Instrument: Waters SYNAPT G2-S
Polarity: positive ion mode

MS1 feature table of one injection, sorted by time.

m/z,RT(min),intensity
374.137,12.52,4.3e2
434.190,12.52,4.0e2
577.246,12.52,6.6e2
320.110,12.52,5.7e2
416.146,12.52,4.2e2
180.995,12.54,4.1e2
400.137,12.54,7.0e2
523.230,12.54,4.3e2
341.178,12.54,4.2e2
560.233,12.54,4.1e2
906.248,12.54,4.1e2
493.232,12.54,5.4e2
604.271,12.54,4.5e2
760.196,12.54,4.1e2
489.188,12.55,4.0e2
462.201,12.55,4.5e2
417.160,12.56,6.6e2
560.224,12.56,5.6e2
329.101,12.56,4.9e2
433.155,12.56,4.9e2
241.268,12.56,5.5e2
686.199,12.56,4.0e2
324.148,12.56,6.1e2
556.232,12.56,5.6e2
422.188,12.56,5.1e2
835.227,12.57,5.4e2
416.153,12.57,5.3e2
537.259,12.57,5.2e2
575.287,12.57,4.4e2
577.247,12.58,6.2e2
702.303,12.58,4.0e2
631.262,12.58,6.9e2
444.171,12.58,6.5e2
304.081,12.58,5.3e2
361.137,12.58,4.8e2
604.263,12.59,4.4e2
573.229,12.61,4.9e2
550.249,12.62,7.7e2
480.208,12.62,4.9e2
745.350,12.62,4.7e2
397.135,12.62,4.1e2
272.092,12.62,4.1e2
524.220,12.62,4.7e2
772.343,12.62,4.2e2
324.147,12.62,7.6e2
611.308,12.62,5.0e2
980.262,12.63,4.1e2
702.306,12.63,4.5e2
833.224,12.64,7.5e2
556.237,12.64,6.0e2
730.271,12.64,4.8e2
485.199,12.64,4.4e2
453.181,12.64,5.7e2
422.188,12.64,5.1e2
180.101,12.65,4.8e2
309.004,12.65,4.7e2
604.271,12.65,4.3e2
462.196,12.65,4.2e2
200.090,12.65,4.0e2
564.264,12.65,5.0e2
577.245,12.66,7.0e2
433.159,12.66,5.8e2
646.320,12.66,4.7e2
286.306,12.66,4.4e2
674.300,12.66,6.1e2
270.141,12.66,4.5e2
701.309,12.69,7.6e2
906.243,12.69,7.0e2
832.218,12.69,6.2e2
686.195,12.69,5.2e2
604.281,12.69,5.0e2
361.135,12.69,4.6e2
576.263,12.70,5.6e2
659.235,12.70,4.7e2
241.269,12.70,5.4e2
374.336,12.70,4.4e2
556.230,12.71,6.8e2
329.101,12.71,5.9e2
184.070,12.71,4.8e2
242.921,12.71,4.0e2
240.228,12.71,7.2e2
596.192,12.71,4.2e2
613.290,12.71,4.1e2
648.282,12.72,5.5e2
714.306,12.72,4.3e2
466.228,12.72,8.2e2
434.187,12.72,4.4e2
906.250,12.72,7.1e2
307.126,12.73,5.6e2
719.312,12.73,4.3e2
515.208,12.74,5.9e2
610.806,12.74,4.8e2
400.138,12.75,6.1e2
752.223,12.75,4.9e2
560.219,12.75,4.2e2
745.342,12.75,5.7e2
505.227,12.75,5.6e2
506.219,12.75,4.4e2
551.251,12.75,4.2e2
575.789,12.75,4.2e2
